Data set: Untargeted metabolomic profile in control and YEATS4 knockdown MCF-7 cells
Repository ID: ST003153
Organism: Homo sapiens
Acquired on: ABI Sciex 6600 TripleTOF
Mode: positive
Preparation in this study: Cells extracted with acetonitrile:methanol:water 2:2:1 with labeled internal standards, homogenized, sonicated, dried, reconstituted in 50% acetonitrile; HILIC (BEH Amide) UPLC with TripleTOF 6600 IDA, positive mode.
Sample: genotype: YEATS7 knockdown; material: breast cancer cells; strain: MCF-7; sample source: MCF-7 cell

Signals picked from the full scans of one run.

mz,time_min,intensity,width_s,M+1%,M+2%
330.086,8.11,2.2e3,32,-,-
359.202,8.11,1.6e3,22,-,-
717.644,8.12,8.8e3,3,35,-
574.721,8.12,6.7e3,3,-,-
574.316,8.12,5.2e3,3,-,-
956.531,8.12,5.0e3,3,148,-
574.918,8.12,4.8e3,3,-,-
1054.430,8.12,4.2e3,5,-,-
574.517,8.13,6.7e3,5,-,-
1050.294,8.13,5.0e3,2,-,-
989.527,8.13,1.8e3,3,-,-
1057.449,8.14,1.8e3,3,126,-
474.071,8.14,1.8e3,15,-,-
1057.830,8.15,2.8e3,5,-,-
628.356,8.15,2.8e3,3,-,-
1057.704,8.15,2.2e3,6,-,-
590.346,8.15,1.6e3,3,85,-
310.100,8.15,1.5e3,7,-,-
1057.822,8.16,3.7e3,7,-,-
837.138,8.16,1.3e3,3,-,-
183.523,8.17,2.7e3,10,-,-
587.618,8.17,2.1e3,5,-,-
327.023,8.17,2.0e3,8,-,-
328.709,8.17,1.7e3,3,-,-
822.465,8.17,1.5e3,4,-,-
152.075,8.17,1.4e3,89,-,-
706.112,8.18,1.2e4,3,-,-
706.254,8.18,8.6e3,3,-,-
685.221,8.18,8.2e3,3,-,-
618.101,8.18,7.9e3,3,-,-
706.399,8.18,6.5e3,3,-,-
823.631,8.18,6.5e3,4,51,-
685.051,8.18,5.7e3,4,80,-
617.974,8.18,5.1e3,4,-,-
823.465,8.18,4.9e3,5,170,-
618.223,8.18,4.2e3,4,-,-
617.849,8.18,3.9e3,3,65,-
988.161,8.18,3.7e3,4,-,-
685.556,8.18,3.7e3,4,-,-
988.555,8.18,3.0e3,3,-,-
821.860,8.18,3.0e3,3,-,-
587.475,8.18,2.9e3,5,-,-
822.063,8.18,2.9e3,5,-,-
706.684,8.18,2.7e3,3,-,-
684.886,8.18,2.3e3,4,-,-
988.760,8.18,2.1e3,3,-,-
1027.341,8.18,2.0e3,5,72,-
1027.583,8.18,1.8e3,4,-,-
222.037,8.18,1.6e3,15,-,-
987.757,8.18,1.5e3,4,-,-
821.667,8.18,1.4e3,5,-,-
831.790,8.19,9.6e3,5,85,-
994.149,8.19,9.2e3,4,-,-
993.147,8.19,7.5e3,4,-,-
705.966,8.19,5.5e3,4,-,-
997.946,8.19,4.8e3,5,13,-
823.962,8.19,4.6e3,3,-,-
706.544,8.19,4.3e3,4,-,-
988.360,8.19,3.6e3,4,-,-
831.453,8.19,3.2e3,5,79,-
834.450,8.19,3.1e3,5,64,-
987.952,8.19,3.1e3,4,-,-
735.246,8.19,3.1e3,2,-,-
621.971,8.19,2.9e3,4,-,-
1027.081,8.19,2.8e3,3,-,-
822.265,8.19,2.7e3,5,-,-
1001.343,8.19,2.4e3,3,-,-
844.454,8.19,2.3e3,5,77,-
1027.326,8.19,2.2e3,5,64,-
1013.143,8.19,2.2e3,3,-,-
835.621,8.19,1.9e3,5,-,-
740.107,8.19,1.9e3,4,-,-
841.463,8.19,1.7e3,5,-,-
617.722,8.19,1.7e3,5,-,-
857.449,8.19,1.5e3,5,148,-
742.416,8.19,1.4e3,3,-,-
723.959,8.19,1.3e3,3,-,-
724.107,8.19,1.3e3,3,-,-
831.624,8.20,8.6e3,4,107,-
621.848,8.20,5.2e3,5,-,-
997.747,8.20,5.0e3,3,27,-
883.121,8.20,4.7e3,4,-,-
883.522,8.20,4.7e3,4,-,-
998.348,8.20,4.0e3,3,-,-
887.717,8.20,3.9e3,4,-,-
844.621,8.20,3.0e3,3,-,-
998.545,8.20,2.8e3,5,-,-
921.768,8.20,2.7e3,3,-,-
1013.353,8.20,2.7e3,4,-,-
834.789,8.20,2.2e3,5,-,-
631.088,8.20,2.0e3,4,-,-
857.617,8.20,1.8e3,3,93,-
1008.404,8.20,1.7e3,3,-,-
834.281,8.20,1.7e3,6,184,-
1109.397,8.20,1.6e3,5,-,-
841.290,8.20,1.6e3,3,-,-
998.744,8.20,1.4e3,7,-,-
1103.398,8.20,1.4e3,4,-,-
739.763,8.20,1.3e3,4,61,-
721.248,8.20,1.3e3,5,-,-
